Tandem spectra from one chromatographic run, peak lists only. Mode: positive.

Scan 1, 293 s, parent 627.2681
111.0833 ... 43
126.0970 ... 42
133.0750 ... 45
215.1255 ... 47
227.0646 ... 52
245.0718 ... 48
245.9416 ... 48
248.9792 ... 40
261.1646 ... 58
267.9636 ... 48
313.9931 ... 53
325.1529 ... 43
333.9526 ... 75
385.7101 ... 43
403.8993 ... 47
419.8811 ... 60
436.0162 ... 48
439.1595 ... 61
449.2137 ... 53
457.0919 ... 78
477.9893 ... 63
497.2127 ... 65
542.0046 ... 75
562.9128 ... 42
575.0240 ... 50
607.3837 ... 58
619.0250 ... 42
622.0215 ... 65
622.2514 ... 40
623.0370 ... 68
623.9735 ... 48
624.0333 ... 999
624.3109 ... 55
625.0320 ... 158
625.3857 ... 43
627.2604 ... 304

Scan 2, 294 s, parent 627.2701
109.1059 ... 59
209.0512 ... 95
213.1192 ... 113
215.1136 ... 61
227.1315 ... 52
233.0619 ... 56
239.1482 ... 63
245.0717 ... 101
245.9371 ... 61
255.0851 ... 61
263.0816 ... 135
265.9463 ... 63
269.9706 ... 61
299.6998 ... 74
313.0009 ... 77
313.1421 ... 56
330.9477 ... 50
364.1756 ... 56
370.8101 ... 54
372.1198 ... 52
394.9777 ... 90
411.1686 ... 50
439.1707 ... 97
455.9843 ... 79
457.1757 ... 50
479.9918 ... 97
542.0094 ... 133
623.0377 ... 131
623.4367 ... 63
624.0341 ... 999
624.8685 ... 70
625.0120 ... 63
625.0522 ... 203
625.2677 ... 72
625.3199 ... 131
627.2756 ... 474

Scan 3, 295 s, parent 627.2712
143.1049 ... 68
184.0697 ... 80
201.1097 ... 59
213.1128 ... 82
216.1247 ... 74
245.0701 ... 87
245.9379 ... 103
254.9300 ... 133
287.9691 ... 80
289.9483 ... 118
291.9594 ... 80
294.9212 ... 59
330.9909 ... 74
349.9703 ... 59
354.9310 ... 61
362.6992 ... 80
371.1505 ... 63
371.9887 ... 59
398.9485 ... 63
439.1654 ... 61
449.0193 ... 59
453.1770 ... 63
454.1873 ... 95
459.7090 ... 63
471.2027 ... 76
508.0424 ... 61
520.8079 ... 91
542.0106 ... 87
543.1638 ... 78
571.0361 ... 68
607.8625 ... 61
623.0225 ... 61
624.0339 ... 999
625.0292 ... 169
625.2989 ... 91
625.3575 ... 114

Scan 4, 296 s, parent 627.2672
145.0200 ... 60
193.1053 ... 71
207.9577 ... 55
227.1279 ... 64
239.1286 ... 69
243.9161 ... 71
245.9369 ... 69
263.0736 ... 113
274.9342 ... 95
288.1695 ... 69
290.9358 ... 73
303.1195 ... 62
319.6646 ... 64
336.9261 ... 55
337.1167 ... 62
353.2914 ... 62
361.1662 ... 64
388.3577 ... 60
401.1394 ... 55
402.1151 ... 66
410.9675 ... 66
433.4221 ... 126
434.9702 ... 55
436.0770 ... 66
438.2393 ... 55
453.1752 ... 66
509.1214 ... 64
535.2543 ... 113
540.0201 ... 69
608.3105 ... 80
622.0129 ... 113
623.0186 ... 77
623.9454 ... 128
624.0338 ... 999
625.0441 ... 84
627.2649 ... 250

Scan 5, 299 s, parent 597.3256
81.0688 ... 81
97.0999 ... 87
99.0420 ... 61
143.0005 ... 110
165.1253 ... 81
181.0264 ... 64
211.0998 ... 81
225.0042 ... 70
227.1315 ... 75
326.1606 ... 110
331.0369 ... 64
331.9836 ... 73
339.2489 ... 73
345.1320 ... 75
387.2402 ... 75
409.2262 ... 87
413.2178 ... 64
419.1518 ... 64
429.1516 ... 73
440.2221 ... 107
466.1867 ... 64
477.0678 ... 122
505.1450 ... 81
527.0015 ... 70
541.1550 ... 64
541.2206 ... 102
545.0264 ... 131
551.7424 ... 99
562.1588 ... 64
565.3366 ... 84
574.7618 ... 84
591.3670 ... 105
595.0298 ... 64
595.2834 ... 113
595.3444 ... 102
597.3285 ... 999

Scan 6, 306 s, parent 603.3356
87.0497 ... 97
101.0543 ... 100
125.0939 ... 157
159.1140 ... 97
171.0997 ... 154
180.9321 ... 85
189.1115 ... 398
227.1305 ... 730
228.1403 ... 133
253.1238 ... 87
305.1778 ... 184
397.1564 ... 124
397.2184 ... 471
397.2589 ... 87
399.2299 ... 127
415.2332 ... 999
416.2324 ... 229
432.2795 ... 85
468.8192 ... 109
517.1943 ... 85
534.0135 ... 121
549.3129 ... 217
550.2950 ... 85
554.6291 ... 100
560.5126 ... 97
566.3203 ... 87
567.3176 ... 465
568.3140 ... 299
568.9201 ... 91
569.2480 ... 100
585.3282 ... 480
586.3252 ... 196
600.3420 ... 106
601.2928 ... 112
601.3444 ... 142
601.8256 ... 85

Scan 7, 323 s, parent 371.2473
105.0687 ... 245
125.0978 ... 636
129.0373 ... 245
147.1001 ... 245
150.9635 ... 327
189.0970 ... 227
190.8926 ... 218
191.1144 ... 263
228.1294 ... 236
232.9684 ... 245
247.9343 ... 581
263.9383 ... 291
267.0808 ... 318
268.0397 ... 445
269.1440 ... 245
288.9930 ... 236
297.9882 ... 418
303.1438 ... 245
308.2395 ... 300
317.9948 ... 245
329.1118 ... 354
330.9883 ... 227
338.7089 ... 236
338.9292 ... 245
338.9971 ... 254
339.7495 ... 263
351.0081 ... 263
354.3008 ... 227
357.9673 ... 236
358.0126 ... 445
360.0050 ... 636
369.0121 ... 400
369.2948 ... 818
371.2424 ... 999

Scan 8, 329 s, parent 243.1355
81.0291 ... 103
83.0208 ... 97
101.9622 ... 90
115.9560 ... 58
137.1123 ... 55
162.9937 ... 61
177.0227 ... 52
197.0029 ... 90
202.0185 ... 90
209.1541 ... 68
221.9489 ... 84
223.1019 ... 68
237.0290 ... 64
243.1369 ... 999

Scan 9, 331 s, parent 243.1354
109.0625 ... 102
137.9691 ... 57
176.0221 ... 70
193.1052 ... 83
204.0181 ... 60
215.0617 ... 57
220.9479 ... 99
243.1337 ... 999

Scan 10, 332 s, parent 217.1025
136.0202 ... 108
146.9997 ... 67
161.0433 ... 55
181.1231 ... 111
182.9866 ... 50
217.1029 ... 999

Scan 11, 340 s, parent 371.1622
99.9854 ... 256
107.0847 ... 320
131.0768 ... 230
142.0788 ... 320
189.1102 ... 320
191.9655 ... 333
207.1290 ... 282
231.0950 ... 371
243.0227 ... 282
247.2444 ... 346
247.9279 ... 256
286.9260 ... 307
296.8507 ... 371
297.2690 ... 243
301.0089 ... 359
304.1161 ... 384
307.9366 ... 307
324.1865 ... 359
327.9472 ... 333
329.2032 ... 269
339.0034 ... 858
347.9977 ... 295
349.0036 ... 999
350.8273 ... 243
357.0570 ... 371
362.1730 ... 384
365.0518 ... 410
369.2638 ... 538
369.2974 ... 269

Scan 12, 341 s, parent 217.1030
162.0575 ... 72
167.0677 ... 60
189.0418 ... 48
190.0512 ... 99
191.0204 ... 69
211.9317 ... 51
215.0921 ... 99
217.1043 ... 999

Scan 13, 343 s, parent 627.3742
175.1146 ... 108
207.9813 ... 87
241.1544 ... 77
247.9394 ... 91
256.1768 ... 84
261.1779 ... 84
263.0762 ... 94
263.1099 ... 87
264.9550 ... 158
269.9366 ... 108
282.1388 ... 84
302.2546 ... 98
311.1970 ... 98
323.2657 ... 94
364.1064 ... 87
423.2134 ... 81
437.1841 ... 91
493.1867 ... 141
511.1687 ... 111
531.7511 ... 84
542.0203 ... 94
551.8914 ... 81
569.2177 ... 104
596.3026 ... 138
601.1055 ... 84
607.8987 ... 87
614.0381 ... 131
622.0406 ... 91
623.0300 ... 145
623.8461 ... 108
624.0376 ... 999
624.3825 ... 121
624.6508 ... 81
625.0415 ... 111
625.3068 ... 98
625.3828 ... 219

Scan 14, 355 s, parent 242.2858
153.0903 ... 45
179.0016 ... 92
196.0093 ... 57
229.1154 ... 54
239.0124 ... 57
242.2830 ... 999

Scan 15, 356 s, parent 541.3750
125.0978 ... 83
133.0863 ... 60
141.1307 ... 62
172.0728 ... 70
198.9576 ... 65
264.2074 ... 72
266.9763 ... 93
317.0651 ... 80
321.2471 ... 54
347.9720 ... 83
366.9332 ... 54
394.1684 ... 70
415.2281 ... 65
419.1702 ... 54
424.2194 ... 65
432.0220 ... 67
455.1038 ... 93
461.2198 ... 101
467.5193 ... 91
468.9958 ... 57
478.2200 ... 57
486.1220 ... 54
489.1467 ... 80
495.1392 ... 67
495.6524 ... 60
508.3814 ... 65
510.7562 ... 70
515.9832 ... 83
521.3137 ... 57
524.3126 ... 57
538.3278 ... 104
538.7685 ... 85
538.8317 ... 98
539.3110 ... 85
539.3442 ... 168
541.3773 ... 999

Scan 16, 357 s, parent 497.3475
95.0809 ... 41
151.0314 ... 70
154.0455 ... 54
156.9132 ... 52
157.1186 ... 48
185.0727 ... 43
192.0739 ... 63
195.1242 ... 46
196.0307 ... 59
209.0518 ... 46
266.1112 ... 52
284.9928 ... 80
297.9661 ... 67
313.2039 ... 56
331.8398 ... 72
342.9657 ... 46
353.2030 ... 43
363.2255 ... 59
365.0799 ... 43
390.1046 ... 50
433.0149 ... 59
433.0840 ... 56
433.1829 ... 87
434.0569 ... 48
450.0670 ... 59
453.0478 ... 43
456.0900 ... 104
470.6766 ... 43
481.3157 ... 52
485.2430 ... 63
494.1999 ... 46
494.3133 ... 54
494.9747 ... 80
495.2599 ... 72
495.3229 ... 111
497.3454 ... 999

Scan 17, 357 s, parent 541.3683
131.0505 ... 69
146.0912 ... 82
171.1336 ... 95
195.1230 ... 69
238.1339 ... 50
245.1449 ... 69
255.2207 ... 76
262.2215 ... 63
315.2278 ... 69
323.0809 ... 54
365.2308 ... 57
397.1707 ... 63
401.1639 ... 54
406.1747 ... 66
416.2083 ... 95
429.2914 ... 57
449.5166 ... 85
451.0490 ... 69
452.0167 ... 54
463.8942 ... 69
480.9929 ... 63
485.2091 ... 60
511.2260 ... 82
516.2366 ... 72
517.0287 ... 79
523.3405 ... 63
538.3476 ... 164
538.8336 ... 50
539.2825 ... 126
539.3585 ... 76
541.3760 ... 999

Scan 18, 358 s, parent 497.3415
121.0990 ... 107
217.1145 ... 98
224.0319 ... 81
251.0799 ... 72
257.1372 ... 72
275.0788 ... 81
303.1837 ... 72
307.2652 ... 65
309.2409 ... 81
319.9698 ... 68
322.9541 ... 94
323.2584 ... 59
326.9571 ... 98
328.1355 ... 104
337.2163 ... 88
348.1887 ... 85
375.0149 ... 59
377.9696 ... 120
412.1759 ... 98
437.1127 ... 65
449.3399 ... 65
456.0257 ... 85
473.1799 ... 72
474.1404 ... 62
475.1503 ... 65
475.2190 ... 130
478.3353 ... 130
486.1638 ... 120
489.3021 ... 88
494.2400 ... 65
494.2738 ... 72
494.3023 ... 130
494.7912 ... 124
495.2425 ... 68
495.3268 ... 62
497.3426 ... 999

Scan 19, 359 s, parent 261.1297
115.1125 ... 81
160.1140 ... 81
160.9857 ... 78
173.0030 ... 61
177.0074 ... 84
181.0526 ... 78
208.9599 ... 97
221.0291 ... 97
244.0954 ... 58
245.2236 ... 65
254.9312 ... 52
259.1611 ... 78
261.1336 ... 999

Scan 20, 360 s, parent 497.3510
89.0564 ... 55
161.0213 ... 69
171.1026 ... 84
183.1384 ... 89
184.0769 ... 117
191.1629 ... 72
207.8782 ... 72
210.1170 ... 72
220.1094 ... 72
271.1451 ... 77
294.9416 ... 52
297.2108 ... 62
307.2599 ... 206
309.2258 ... 59
315.1903 ... 59
322.2470 ... 55
323.0165 ... 55
331.1574 ... 52
369.2161 ... 59
373.3081 ... 57
408.0308 ... 69
408.9937 ... 57
415.1814 ... 121
415.6548 ... 55
422.1427 ... 62
446.0628 ... 55
449.1039 ... 72
474.2137 ... 72
482.4145 ... 69
484.2479 ... 59
490.2202 ... 62
494.2975 ... 99
494.7954 ... 240
495.3211 ... 92
495.8097 ... 121
497.3468 ... 999

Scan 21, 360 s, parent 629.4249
90.0179 ... 76
171.1377 ... 65
177.1118 ... 148
207.0987 ... 124
209.1549 ... 121
211.7939 ... 96
231.0828 ... 124
232.1236 ... 86
261.0943 ... 76
277.1687 ... 96
331.1767 ... 65
350.1743 ... 79
352.1904 ... 69
364.2891 ... 76
365.3176 ... 76
403.0547 ... 93
419.2017 ... 86
447.2840 ... 103
451.3014 ... 83
454.2199 ... 90
463.3726 ... 83
467.2012 ... 86
485.2224 ... 86
488.7787 ... 100
499.1285 ... 76
539.8391 ... 76
545.3060 ... 83
588.2687 ... 96
600.6512 ... 69
605.9949 ... 69
612.3980 ... 76
626.3940 ... 90
626.4951 ... 86
626.8768 ... 72
627.3767 ... 186
629.4163 ... 999

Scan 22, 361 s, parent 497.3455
85.0936 ... 54
137.0127 ... 52
151.0931 ... 42
153.1311 ... 51
170.9495 ... 54
171.1043 ... 43
184.0831 ... 52
205.1559 ... 51
210.9989 ... 40
251.2622 ... 42
259.1649 ... 49
261.2360 ... 47
277.2029 ... 38
281.1293 ... 54
303.1620 ... 54
308.1896 ... 43
309.1852 ... 49
324.1636 ... 74
337.1667 ... 40
345.2111 ... 42
348.7167 ... 51
370.2354 ... 47
373.2787 ... 40
377.3131 ... 54
397.1825 ... 40
397.2171 ... 54
414.1929 ... 38
433.1935 ... 90
442.0605 ... 47
451.2069 ... 60
453.5285 ... 58
456.2255 ... 38
479.1479 ... 47
494.3161 ... 40
495.3139 ... 125
497.3458 ... 999

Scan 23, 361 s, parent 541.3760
99.0773 ... 62
134.9957 ... 49
178.1246 ... 89
179.1429 ... 47
189.1132 ... 74
223.9618 ... 59
227.1309 ... 59
229.0542 ... 39
236.9051 ... 47
262.2264 ... 44
307.2765 ... 64
314.9803 ... 49
331.2136 ... 44
380.0080 ... 57
387.2909 ... 44
433.1892 ... 101
439.1896 ... 54
451.1619 ... 49
469.2833 ... 39
474.1544 ... 57
477.2371 ... 47
483.2672 ... 57
490.0748 ... 54
490.8102 ... 89
493.2125 ... 57
523.3022 ... 54
524.3635 ... 52
530.5927 ... 86
538.3229 ... 204
538.8191 ... 138
539.0826 ... 74
539.3609 ... 89
541.3734 ... 999

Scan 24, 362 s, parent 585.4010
101.0565 ... 69
165.0976 ... 72
168.0771 ... 75
171.0949 ... 94
201.0179 ... 69
205.1199 ... 128
217.0821 ... 84
223.0059 ... 69
230.1987 ... 75
238.9499 ... 97
253.1062 ... 75
264.2434 ... 109
290.2066 ... 91
291.2285 ... 78
308.1945 ... 94
324.2773 ... 75
334.9337 ... 72
349.1749 ... 69
377.0644 ... 100
453.7189 ... 94
476.0018 ... 69
493.2024 ... 75
503.9962 ... 91
510.2909 ... 103
515.6581 ... 91
535.0154 ... 75
537.0115 ... 72
537.2931 ... 72
540.1040 ... 78
558.0118 ... 78
570.3079 ... 69
582.2901 ... 69
582.3329 ... 112
583.3395 ... 137
583.3812 ... 122
585.3953 ... 999

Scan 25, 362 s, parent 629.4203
102.0648 ... 118
133.0693 ... 77
134.1079 ... 68
156.0670 ... 105
172.1414 ... 68
180.0759 ... 59
220.0882 ... 68
246.9325 ... 84
307.1280 ... 62
315.1212 ... 68
327.1107 ... 87
327.2088 ... 59
333.1668 ... 68
338.2083 ... 62
375.1064 ... 68
399.1968 ... 84
415.2584 ... 59
433.1671 ... 59
434.9711 ... 77
441.3107 ... 133
448.3332 ... 71
449.2094 ... 59
457.2198 ... 62
457.2750 ... 68
492.1788 ... 77
527.3273 ... 59
539.1746 ... 71
587.0437 ... 130
587.3760 ... 62
608.2770 ... 62
608.3541 ... 62
625.0309 ... 74
626.3754 ... 74
626.4140 ... 111
627.8681 ... 87
629.4206 ... 999

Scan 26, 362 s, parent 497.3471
121.1022 ... 48
143.1059 ... 42
163.1154 ... 54
176.8896 ... 35
181.0258 ... 38
227.1129 ... 33
236.9754 ... 31
239.1374 ... 44
243.1197 ... 38
245.1314 ... 48
269.1010 ... 36
279.0983 ... 58
287.9978 ... 48
300.2435 ... 35
346.6812 ... 61
356.2134 ... 46
371.2043 ... 31
383.2997 ... 36
385.9170 ... 35
396.0533 ... 38
397.1821 ... 35
404.0073 ... 31
423.8979 ... 44
433.1935 ... 58
449.1624 ... 38
472.1627 ... 36
474.2735 ... 38
494.3032 ... 31
495.3203 ... 60
497.3440 ... 999

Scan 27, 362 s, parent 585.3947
90.9695 ... 86
167.0789 ... 50
167.1040 ... 50
193.0630 ... 61
194.8882 ... 66
207.0059 ... 45
209.1514 ... 56
212.9135 ... 45
221.1382 ... 52
225.1374 ... 68
227.1290 ... 52
232.1254 ... 50
239.1490 ... 63
247.2037 ... 108
260.2051 ... 59
262.0622 ... 45
271.8331 ... 70
285.0006 ... 50
290.9250 ... 47
344.2162 ... 59
351.9591 ... 50
377.7430 ... 56
386.1288 ... 63
399.2123 ... 54
436.9979 ... 45
463.6589 ... 54
513.0766 ... 50
541.1680 ... 45
546.1813 ... 70
563.3425 ... 50
565.3199 ... 45
572.5813 ... 54
582.3533 ... 115
582.8514 ... 70
583.2801 ... 75
585.3978 ... 999

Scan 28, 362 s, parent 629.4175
86.1035 ... 108
123.1168 ... 77
131.0791 ... 57
171.0826 ... 68
191.1022 ... 57
215.1251 ... 68
226.1645 ... 68
235.2034 ... 63
265.1365 ... 63
283.1711 ... 131
307.2591 ... 66
359.2128 ... 68
368.2860 ... 94
381.3176 ... 57
408.1935 ... 80
445.0519 ... 97
449.2962 ... 68
475.9942 ... 108
492.1900 ... 71
525.2184 ... 68
530.3754 ... 86
570.4473 ... 60
570.6604 ... 68
587.4231 ... 74
603.3035 ... 74
604.0923 ... 74
607.7569 ... 63
611.2832 ... 137
617.2834 ... 86
626.0482 ... 100
626.8732 ... 123
627.3752 ... 146
627.4297 ... 91
627.4835 ... 66
627.8790 ... 63
629.4255 ... 999

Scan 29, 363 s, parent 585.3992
153.0698 ... 68
170.0916 ... 68
183.1399 ... 58
195.1022 ... 82
196.1102 ... 86
212.1364 ... 72
215.1139 ... 79
271.0405 ... 106
287.0202 ... 86
290.9220 ... 96
294.0210 ... 86
294.2492 ... 58
338.1070 ... 62
362.2237 ... 157
370.1182 ... 79
385.1711 ... 92
386.8066 ... 62
395.2701 ... 62
401.0072 ... 65
413.9720 ... 72
457.9920 ... 113
465.2532 ... 72
481.5819 ... 79
494.2611 ... 75
538.9784 ... 68
547.0406 ... 79
549.2912 ... 82
559.2324 ... 65
560.5848 ... 65
565.3034 ... 79
577.2341 ... 96
577.8489 ... 106
581.3719 ... 65
582.3499 ... 140
583.3837 ... 188
585.4007 ... 999

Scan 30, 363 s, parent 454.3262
89.0624 ... 610
95.0844 ... 916
133.1007 ... 610
133.9665 ... 583
135.0754 ... 777
144.9980 ... 638
151.1506 ... 888
165.1643 ... 888
173.0950 ... 500
191.0219 ... 805
194.1116 ... 472
205.9099 ... 694
227.1301 ... 694
242.8783 ... 749
255.2156 ... 500
263.0907 ... 555
266.2123 ... 583
279.0084 ... 999
283.2075 ... 472
307.2531 ... 888
322.9777 ... 721
337.2025 ... 444
341.1864 ... 777
353.0044 ... 472
359.0126 ... 500
359.1003 ... 527
365.3214 ... 444
378.1884 ... 833
379.1742 ... 555
393.1871 ... 444
438.0178 ... 721
451.2204 ... 555
452.3003 ... 610
452.3388 ... 472

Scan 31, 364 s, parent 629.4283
76.9712 ... 63
89.0623 ... 77
133.0902 ... 81
160.0303 ... 44
160.0784 ... 46
198.2002 ... 79
251.1055 ... 46
275.1474 ... 67
291.1811 ... 56
294.2166 ... 56
307.2615 ... 67
332.8926 ... 49
385.1844 ... 53
393.2552 ... 46
396.3933 ... 53
399.2294 ... 63
409.0871 ... 84
433.2230 ... 49
441.3225 ... 51
446.3603 ... 58
465.0792 ... 46
497.3357 ... 53
527.3184 ... 74
543.1623 ... 56
561.3364 ... 46
565.1646 ... 74
593.9268 ... 60
604.1874 ... 56
607.6331 ... 77
615.8652 ... 60
622.7101 ... 51
626.0618 ... 84
626.4119 ... 102
627.2890 ... 56
627.3688 ... 172
629.4211 ... 999

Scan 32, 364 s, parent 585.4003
107.0612 ... 62
143.0858 ... 74
161.0960 ... 78
206.9178 ... 70
227.1235 ... 55
241.0809 ... 38
241.2170 ... 40
260.1435 ... 76
260.9115 ... 34
305.1757 ... 49
305.2476 ... 51
313.0963 ... 38
325.2607 ... 40
329.1734 ... 42
348.7014 ... 68
349.9639 ... 38
354.9896 ... 59
373.9658 ... 57
401.1613 ... 51
401.2155 ... 49
416.9859 ... 51
417.7639 ... 53
471.2625 ... 51
539.0097 ... 57
542.2575 ... 49
544.0666 ... 47
545.2463 ... 49
558.0212 ... 95
559.7886 ... 40
571.3117 ... 40
578.8439 ... 51
579.0842 ... 47
582.3712 ... 59
583.0071 ... 59
583.2262 ... 95
585.3994 ... 999

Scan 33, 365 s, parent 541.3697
95.0833 ... 31
101.0950 ... 34
163.1453 ... 30
175.1503 ... 45
198.0166 ... 36
199.1198 ... 30
229.0483 ... 36
241.2114 ... 36
307.2302 ... 46
307.2585 ... 58
322.1662 ... 51
325.2670 ... 34
332.0804 ... 28
344.8537 ... 34
357.7438 ... 49
384.0292 ... 40
385.2045 ... 34
433.1888 ... 28
436.1259 ... 49
458.3930 ... 30
484.1908 ... 34
485.3564 ... 37
491.8702 ... 37
495.2383 ... 39
498.3303 ... 34
511.1475 ... 30
516.1112 ... 33
519.9667 ... 55
525.3783 ... 31
527.3107 ... 36
538.3234 ... 31
538.8245 ... 30
539.2991 ... 60
539.3483 ... 31
539.8344 ... 33
541.3714 ... 999

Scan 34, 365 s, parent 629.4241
117.0700 ... 61
135.0465 ... 64
187.1405 ... 67
224.0741 ... 88
227.9319 ... 51
229.1078 ... 73
229.1414 ... 67
231.1397 ... 67
240.1044 ... 67
242.2163 ... 51
256.9372 ... 54
259.1752 ... 100
301.1373 ... 64
325.2747 ... 61
330.7313 ... 94
333.1409 ... 61
340.9633 ... 70
353.1873 ... 79
387.0912 ... 106
415.9627 ... 61
430.1145 ... 79
434.1302 ... 70
454.3387 ... 73
463.2923 ... 76
529.2335 ... 70
552.0015 ... 103
561.0212 ... 67
567.6561 ... 100
569.1387 ... 79
571.1649 ... 51
609.4127 ... 61
612.4512 ... 79
626.4003 ... 145
627.3098 ... 115
627.3823 ... 118
629.4243 ... 999

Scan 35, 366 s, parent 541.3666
89.0565 ... 47
111.0818 ... 43
121.1043 ... 46
123.1145 ... 92
181.0834 ... 35
188.1004 ... 31
199.0925 ... 28
210.1153 ... 74
251.0788 ... 39
254.0836 ... 32
288.9742 ... 56
289.1932 ... 31
293.2022 ... 28
306.1533 ... 35
307.2531 ... 48
323.2554 ... 55
373.0365 ... 29
392.1363 ... 29
395.2086 ... 54
409.3206 ... 39
438.2070 ... 28
445.2455 ... 31
456.2255 ... 40
477.1952 ... 31
510.5195 ... 36
515.0775 ... 35
517.1959 ... 36
525.4055 ... 32
526.6223 ... 33
527.3332 ... 28
532.3575 ... 29
533.3311 ... 33
538.3514 ... 28
539.3450 ... 110
539.8316 ... 58
541.3705 ... 999

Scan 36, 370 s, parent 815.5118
89.0579 ... 32
109.0693 ... 28
143.1074 ... 29
167.1073 ... 26
171.0611 ... 41
177.9143 ... 27
184.0726 ... 32
199.1346 ... 28
231.0226 ... 27
233.0804 ... 36
243.1232 ... 32
245.0681 ... 25
249.0634 ... 26
255.0608 ... 25
307.2590 ... 30
327.2109 ... 26
390.0995 ... 32
423.2946 ... 25
475.2481 ... 30
523.2781 ... 42
558.0259 ... 25
638.3839 ... 26
655.3569 ... 30
663.2642 ... 31
699.8036 ... 25
729.4093 ... 65
757.3691 ... 25
770.7822 ... 30
773.6039 ... 27
811.4531 ... 30
811.5751 ... 92
811.9666 ... 32
812.4656 ... 46
813.4315 ... 36
813.5023 ... 34
815.5138 ... 999

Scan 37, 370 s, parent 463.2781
89.0571 ... 176
99.0730 ... 87
147.0822 ... 65
149.9882 ... 108
157.0969 ... 77
159.1248 ... 80
204.1054 ... 87
218.1374 ... 90
227.2036 ... 62
248.9836 ... 68
258.9969 ... 139
264.9948 ... 62
295.2875 ... 74
310.0295 ... 56
312.0346 ... 71
315.1969 ... 65
316.1355 ... 77
327.1963 ... 74
334.9651 ... 80
337.1620 ... 77
352.2793 ... 90
366.6991 ... 96
401.0604 ... 90
411.3433 ... 65
413.1751 ... 53
415.1080 ... 68
417.2000 ... 53
417.2508 ... 84
433.1930 ... 62
434.1158 ... 84
435.1971 ... 68
453.2946 ... 62
460.2408 ... 84
460.7698 ... 173
461.3056 ... 71
463.2777 ... 999

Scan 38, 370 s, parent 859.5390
91.0483 ... 36
155.0807 ... 102
171.0841 ... 45
183.0593 ... 43
185.1250 ... 70
198.9871 ... 52
220.0158 ... 49
237.1424 ... 43
304.9743 ... 36
319.1158 ... 43
320.2607 ... 40
325.2608 ... 47
325.2842 ... 38
333.2079 ... 41
375.1689 ... 74
458.1151 ... 38
507.2658 ... 45
523.2728 ... 49
523.3196 ... 36
548.2361 ... 63
555.6068 ... 45
568.1029 ... 45
574.2178 ... 36
591.4383 ... 38
595.3251 ... 68
641.2100 ... 43
688.9356 ... 50
718.7571 ... 41
773.4362 ... 38
774.3873 ... 40
824.9476 ... 36
825.2505 ... 40
833.0300 ... 74
838.2012 ... 47
856.5928 ... 40
859.5480 ... 999

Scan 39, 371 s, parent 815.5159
141.0922 ... 19
155.0780 ... 17
169.9851 ... 21
215.0913 ... 20
241.0189 ... 17
248.2142 ... 19
259.1192 ... 17
290.1381 ... 21
325.2859 ... 17
376.2034 ... 20
463.2485 ... 20
465.2738 ... 18
479.2463 ... 24
480.1630 ... 17
484.9327 ... 24
527.6377 ... 28
556.1297 ... 19
590.7857 ... 21
593.2880 ... 20
614.0351 ... 21
624.4097 ... 21
653.3665 ... 24
653.8245 ... 17
702.0828 ... 20
729.4352 ... 38
730.3987 ... 25
778.9689 ... 18
781.9810 ... 23
787.4827 ... 29
807.4458 ... 21
808.9832 ... 17
811.4728 ... 20
811.5680 ... 50
813.0074 ... 17
813.5149 ... 43
815.5164 ... 999

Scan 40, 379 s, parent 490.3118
133.0844 ... 53
139.0773 ... 44
155.0980 ... 199
157.0446 ... 72
169.1943 ... 45
201.1294 ... 40
210.1182 ... 89
211.0958 ... 40
222.1296 ... 54
254.1517 ... 47
265.1708 ... 53
279.2314 ... 74
311.8991 ... 49
320.8967 ... 58
323.2568 ... 100
335.8443 ... 51
374.8978 ... 54
382.9429 ... 51
395.2354 ... 185
395.7432 ... 49
396.9800 ... 63
406.1681 ... 54
421.2348 ... 80
441.3288 ... 47
461.3018 ... 78
463.3427 ... 58
469.2632 ... 60
469.8154 ... 42
476.8443 ... 67
479.8167 ... 63
487.3127 ... 132
487.3567 ... 477
487.7968 ... 109
487.8356 ... 76
488.3658 ... 301
490.3135 ... 999
